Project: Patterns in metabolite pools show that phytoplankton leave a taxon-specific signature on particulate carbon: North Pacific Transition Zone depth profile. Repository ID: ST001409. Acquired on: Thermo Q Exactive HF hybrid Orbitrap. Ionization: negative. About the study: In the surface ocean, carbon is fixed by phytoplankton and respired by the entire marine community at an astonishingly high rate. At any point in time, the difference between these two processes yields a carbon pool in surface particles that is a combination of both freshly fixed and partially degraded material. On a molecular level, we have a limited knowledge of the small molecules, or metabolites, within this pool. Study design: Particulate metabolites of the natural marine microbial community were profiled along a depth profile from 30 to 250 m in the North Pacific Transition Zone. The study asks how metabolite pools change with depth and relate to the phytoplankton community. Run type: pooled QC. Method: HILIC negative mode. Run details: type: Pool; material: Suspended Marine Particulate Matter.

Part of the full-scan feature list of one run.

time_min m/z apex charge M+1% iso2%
18.72 99.019 1.9e5 - - -
18.72 78.918 1.8e5 - - -
18.72 61.009 1.6e5 - - -
18.72 137.035 1.1e5 - - -
18.73 111.019 1.1e5 - - -
18.75 61.003 2.9e5 - - -
18.75 60.977 2.1e5 - - -
18.75 157.015 1.1e5 - - -
18.75 206.047 9.9e4 - - -
18.77 61.027 3.3e5 - - -
18.80 212.835 2.0e5 - - -
18.80 64.000 1.6e5 - - -
18.80 288.888 1.4e5 - - -
18.84 88.003 1.6e5 - - -
18.84 164.939 7.7e4 - - -
18.86 60.974 2.1e5 - - -
18.86 294.904 1.3e5 - - -
18.88 122.967 1.7e5 - - -
18.88 112.998 1.0e5 - - -
18.91 60.957 3.6e5 - - -
18.91 129.055 1.9e5 - - -
18.91 224.907 1.2e5 - - -
18.92 348.871 1.1e5 - - -
18.94 61.004 3.4e5 - - -
18.94 61.037 1.7e5 - - -
18.94 213.073 1.2e5 - - -
18.95 108.019 2.8e5 - - -
18.95 124.051 2.6e5 - - -
18.95 125.035 2.2e5 - - -
18.95 97.040 2.1e5 - - -
18.95 186.078 1.8e5 - - -
18.95 114.019 1.7e5 - - -
18.95 137.035 1.6e5 - - -
18.95 74.024 1.5e5 - - -
18.95 107.043 1.4e5 - - -
18.97 192.910 1.1e5 - - -
19.00 60.974 2.0e5 - - -
19.00 346.873 1.6e5 - - -
19.00 143.071 1.1e5 - - -
19.06 205.832 1.4e5 - - -
19.08 61.037 1.7e5 - - -
19.09 61.027 4.0e5 - - -
19.09 227.549 2.4e5 - - -
19.09 171.139 1.8e5 - - -
19.11 101.035 1.7e5 - - -
19.11 91.039 1.3e5 - - -
19.16 127.896 1.3e5 - - -
19.16 258.882 1.2e5 - - -
19.17 118.040 3.1e5 - - -
19.17 74.024 1.5e5 - - -
19.17 93.008 1.5e5 - - -
19.17 149.009 1.3e5 - - -
19.20 184.938 2.0e5 - - -
19.20 167.057 1.2e5 - - -
19.22 122.035 3.7e5 - - -
19.22 150.067 3.6e5 - - -
19.22 123.055 3.4e5 - - -
19.22 175.062 3.0e5 - - -
19.22 107.043 2.6e5 - - -
19.22 162.067 2.3e5 - - -
19.22 147.067 1.8e5 - - -
19.22 60.977 1.8e5 - - -
19.22 177.078 1.6e5 - - -
19.22 149.046 1.5e5 - - -
19.23 163.062 4.1e5 - - -
19.23 82.029 4.0e5 - - -
19.23 134.035 3.5e5 - - -
19.23 121.051 2.9e5 - - -
19.23 130.040 2.2e5 - - -
19.23 80.916 2.1e5 - - -
19.23 90.009 1.3e5 - - -
19.23 157.015 1.3e5 - - -
19.23 160.051 1.2e5 - - -
19.23 232.896 9.0e4 - - -
19.25 95.024 2.5e5 - - -
19.25 125.035 2.2e5 - - -
19.27 206.047 1.1e5 - - -
19.28 92.024 4.0e5 - - -
19.28 65.013 3.9e5 - - -
19.28 107.024 2.9e5 - - -
19.28 110.035 2.4e5 - - -
19.28 97.040 2.2e5 - - -
19.28 99.019 2.1e5 - - -
19.28 82.040 2.1e5 - - -
19.28 164.046 1.4e5 - - -
19.28 158.934 1.3e5 - - -
19.31 64.000 1.5e5 - - -
19.33 60.974 1.7e5 - - -
19.33 171.138 1.4e5 - - -
19.33 164.939 1.1e5 - - -
19.33 158.925 1.1e5 - - -
19.34 260.874 2.3e5 - - -
19.34 192.919 1.0e5 - - -
19.34 117.018 9.0e4 - - -
19.36 282.856 2.4e5 - - -
19.36 100.039 9.7e4 - - -
19.41 60.978 2.3e5 - - -
19.41 61.009 1.9e5 - - -
19.44 61.027 3.7e5 - - -
19.45 111.019 1.8e5 - - -
19.45 108.019 1.6e5 - - -
19.48 249.977 1.5e5 - - -
19.48 96.008 1.1e5 - - -
19.48 109.941 8.4e4 - - -
19.52 60.974 1.8e5 - - -
19.53 64.000 1.4e5 - - -
19.53 226.054 1.2e5 - - -
19.55 61.037 2.1e5 - - -
19.55 189.078 1.3e5 - - -
19.56 60.980 2.6e5 - - -
19.56 194.868 2.1e5 - - -
19.58 322.863 1.1e5 - - -
19.59 159.067 1.9e5 - - -
19.59 61.009 1.5e5 - - -
19.61 61.018 2.9e5 - - -
19.61 255.901 1.7e5 - - -
19.61 114.019 1.6e5 - - -
19.64 346.872 1.2e5 - - -
19.66 61.027 3.4e5 - - -
19.66 60.974 2.0e5 - - -
19.67 131.036 3.8e5 - - -
19.67 157.051 3.1e5 - - -
19.67 82.040 2.9e5 - - -
19.67 162.067 2.2e5 - - -
19.67 137.035 2.1e5 - - -
19.67 121.040 2.0e5 - - -
19.67 189.078 1.7e5 - - -
19.67 158.934 1.2e5 - - -
19.67 78.918 1.2e5 - - -
19.69 157.015 1.6e5 - - -
19.69 186.078 1.5e5 - - -
19.70 149.009 1.1e5 - - -
19.72 206.047 1.3e5 - - -
19.73 89.023 1.8e5 - - -
19.73 252.893 1.1e5 - - -
19.75 68.013 4.1e5 - - -
19.75 65.013 3.3e5 - - -
19.75 97.040 2.3e5 - - -
19.75 388.835 1.3e5 - - -
19.78 213.073 1.2e5 - - -
19.78 147.067 1.2e5 - - -
19.80 61.006 1.7e5 - - -
19.80 80.011 1.3e5 - - -
19.80 167.057 1.1e5 - - -
19.80 226.054 8.4e4 - - -
19.81 122.967 1.6e5 - - -
19.83 61.036 3.7e5 - - -
19.83 61.027 2.3e5 - - -
19.84 394.851 1.7e5 - - -
19.88 149.008 1.1e5 - - -
19.89 61.009 2.3e5 - - -
19.89 117.018 1.5e5 - - -
19.89 61.037 1.5e5 - - -
19.92 235.905 1.7e5 - - -
19.94 60.974 2.1e5 - - -
19.94 388.835 1.3e5 - - -
19.96 64.000 1.5e5 - - -
19.97 157.015 1.2e5 - - -
19.99 61.003 2.4e5 - - -
19.99 125.035 1.6e5 - - -
20.03 80.011 2.1e5 - - -
20.06 61.018 4.2e5 - - -
20.06 212.835 1.8e5 - - -
20.06 114.019 1.1e5 - - -
20.08 60.957 3.8e5 - - -
20.10 227.551 2.4e5 - - -
20.13 157.051 2.0e5 - - -
20.14 196.867 2.2e5 - - -
20.16 213.074 1.1e5 - - -
20.18 212.835 1.8e5 - - -
20.19 107.024 4.0e5 - - -
20.19 108.019 3.0e5 - - -
20.19 82.040 2.5e5 - - -
20.19 186.078 2.1e5 - - -
20.19 121.040 1.7e5 - - -
20.19 72.992 1.5e5 - - -
20.19 177.078 9.9e4 - - -
20.21 102.055 1.0e5 - - -
20.24 214.833 1.8e5 - - -
20.25 249.977 1.7e5 - - -
20.29 184.938 1.9e5 - - -
20.29 296.883 1.2e5 - - -
20.30 147.067 1.2e5 - - -
20.32 65.013 3.7e5 - - -
20.32 98.024 2.9e5 - - -
20.32 61.037 1.8e5 - - -
20.32 346.872 1.3e5 - - -
20.32 94.004 1.1e5 - - -
20.33 61.017 4.0e5 - - -
20.33 149.009 1.2e5 - - -
20.35 166.957 2.2e5 - - -
20.35 78.918 1.3e5 - - -
20.38 288.887 2.4e5 - - -
20.38 61.009 2.0e5 - - -
20.38 186.078 1.6e5 - - -
20.44 60.979 1.9e5 - - -
20.44 322.863 1.3e5 - - -
20.46 294.904 1.5e5 - - -
20.47 61.003 3.1e5 - - -
20.49 227.552 2.0e5 - - -
20.49 255.901 1.9e5 - - -
20.49 157.015 1.4e5 - - -
20.50 131.035 3.9e5 - - -
20.50 133.051 2.4e5 - - -
20.50 160.051 1.8e5 - - -
20.50 161.046 1.6e5 - - -
20.50 138.066 1.5e5 - - -
20.50 90.009 1.4e5 - - -
20.52 60.974 2.4e5 - - -
20.52 138.019 1.6e5 - - -
20.52 177.078 1.3e5 - - -
20.54 66.009 3.0e5 - - -
20.54 99.019 2.6e5 - - -
20.54 82.040 2.0e5 - - -
20.54 93.008 1.9e5 - - -
20.54 74.024 1.9e5 - - -
20.54 111.019 1.8e5 - - -
20.54 152.046 1.5e5 - - -
20.54 162.067 1.4e5 - - -
20.54 143.071 1.1e5 - - -
20.55 116.024 1.4e5 - - -
20.57 80.011 1.6e5 - - -
20.57 187.062 1.2e5 - - -
20.58 149.046 1.5e5 - - -
20.58 388.835 1.4e5 - - -
20.58 127.050 1.1e5 - - -
20.60 184.938 1.6e5 - - -
20.61 227.548 2.3e5 - - -
20.61 114.019 1.8e5 - - -
20.63 61.017 3.9e5 - - -
20.63 61.009 2.1e5 - - -
20.63 196.935 2.0e5 - - -
20.64 206.047 1.1e5 - - -
20.66 88.003 1.3e5 - - -
20.66 294.904 1.2e5 - - -
20.68 61.027 3.8e5 - - -
20.68 144.975 2.2e5 - - -
20.68 213.073 1.3e5 - - -
20.69 249.977 1.2e5 - - -
20.72 65.013 3.8e5 - - -
20.74 137.035 1.7e5 - - -
20.74 117.018 1.1e5 - - -
20.77 60.957 3.7e5 - - -
20.77 227.551 2.2e5 - - -
20.77 232.896 1.2e5 - - -
20.80 61.002 3.5e5 - - -
20.80 60.979 1.7e5 - - -
20.82 285.879 1.5e5 - - -
20.82 138.019 1.2e5 - - -
20.83 61.009 1.6e5 - - -
20.88 60.957 2.6e5 - - -
20.89 107.043 2.5e5 - - -
20.89 125.035 2.5e5 - - -
20.89 111.055 2.1e5 - - -
20.89 61.010 1.6e5 - - -
20.89 189.078 1.6e5 - - -
20.94 149.009 1.1e5 - - -
20.97 130.040 3.1e5 - - -
20.97 133.051 2.7e5 - - -
20.97 157.051 2.1e5 - - -
20.97 93.008 1.5e5 - - -
20.97 100.039 1.1e5 - - -
20.99 107.933 2.9e5 - - -
20.99 61.998 2.2e5 - - -
21.00 125.899 2.6e5 - - -
21.00 388.835 1.6e5 - - -
21.00 138.066 1.6e5 - - -
21.05 296.883 1.2e5 - - -
21.07 80.916 2.0e5 - - -
21.07 61.009 1.9e5 - - -
21.08 322.863 1.2e5 - - -
21.10 131.035 3.5e5 - - -
21.10 159.067 3.1e5 - - -
21.10 294.904 1.6e5 - - -
21.10 206.047 1.0e5 - - -
21.11 157.051 2.9e5 - - -
21.11 187.062 2.7e5 - - -
21.11 137.035 2.1e5 - - -
21.11 93.008 2.0e5 - - -
21.11 152.046 1.6e5 - - -
21.11 177.078 1.4e5 - - -
21.13 60.957 3.2e5 - - -
21.13 64.000 1.5e5 - - -
21.13 112.998 1.0e5 - - -
21.16 78.918 1.4e5 - - -
21.16 158.008 8.5e4 - - -
21.18 60.974 2.0e5 - - -
21.19 107.024 3.5e5 - - -
21.19 114.019 1.6e5 - - -
21.19 164.939 1.4e5 - - -
21.21 66.009 3.3e5 - - -
21.21 65.997 3.1e5 - - -
21.25 61.009 2.0e5 - - -
21.27 74.024 2.6e5 - - -
21.27 184.938 1.8e5 - - -
21.27 78.918 1.4e5 - - -
21.29 262.908 4.1e5 - - -
21.29 60.957 3.1e5 - - -
21.29 167.057 1.2e5 - - -
21.30 227.551 2.2e5 - - -
21.32 171.139 1.7e5 - - -
21.35 61.027 3.8e5 - - -
21.35 164.046 1.3e5 - - -
21.36 110.035 2.8e5 - - -
21.36 149.046 2.0e5 - - -
21.36 119.024 1.5e5 - - -
21.36 161.046 1.2e5 - - -
21.36 172.062 1.2e5 - - -
21.38 61.036 3.1e5 - - -
21.38 95.024 2.9e5 - - -
21.38 97.040 2.4e5 - - -
21.38 121.040 2.3e5 - - -
21.38 189.078 2.1e5 - - -
21.38 84.019 1.4e5 - - -
21.39 138.066 3.0e5 - - -
21.39 93.008 2.0e5 - - -
21.39 147.067 1.8e5 - - -
21.39 80.916 1.8e5 - - -
21.39 235.905 1.5e5 - - -
21.39 61.037 1.4e5 - - -
21.39 388.835 1.3e5 - - -
21.39 177.078 1.2e5 - - -
21.39 160.051 1.2e5 - - -
21.39 138.030 9.0e4 - - -
21.43 113.035 1.5e5 - - -
21.46 101.023 3.8e5 - - -
21.46 60.957 3.7e5 - - -
21.46 288.887 2.6e5 - - -
21.46 60.979 2.2e5 - - -
21.46 61.009 2.0e5 - - -
21.52 235.905 1.9e5 - - -
21.54 196.866 1.3e5 - - -
21.55 256.891 2.6e5 - - -
21.55 252.893 1.8e5 - - -
21.58 61.027 3.4e5 - - -
21.60 188.939 2.6e5 - - -
21.61 227.550 2.3e5 - - -
21.61 160.051 1.3e5 - - -
21.61 118.941 1.3e5 - - -
21.61 226.054 1.1e5 - - -
21.63 213.073 1.2e5 - - -
21.63 85.028 9.4e4 - - -
21.63 312.012 7.9e4 - - -
21.64 255.901 2.1e5 - - -
21.66 61.017 4.0e5 - - -
21.66 60.957 3.5e5 - - -
21.66 61.009 2.1e5 - - -
21.68 228.932 3.3e5 - - -
21.68 194.868 1.9e5 - - -
21.68 294.904 1.8e5 - - -
21.68 119.024 9.7e4 - - -
21.71 60.957 3.3e5 - - -
21.71 171.138 1.1e5 - - -
21.77 60.974 2.4e5 - - -
21.77 100.039 1.2e5 - - -
21.77 117.018 1.0e5 - - -
21.79 76.987 1.4e5 - - -
21.80 60.979 2.5e5 - - -
21.80 227.547 2.3e5 - - -
21.80 305.875 1.2e5 - - -
21.83 149.008 1.3e5 - - -
21.88 328.880 3.2e5 - - -
21.90 129.055 1.6e5 - - -
21.93 122.967 1.8e5 - - -
21.94 227.551 2.2e5 - - -
21.97 88.003 3.6e5 - - -
21.97 89.023 2.6e5 - - -
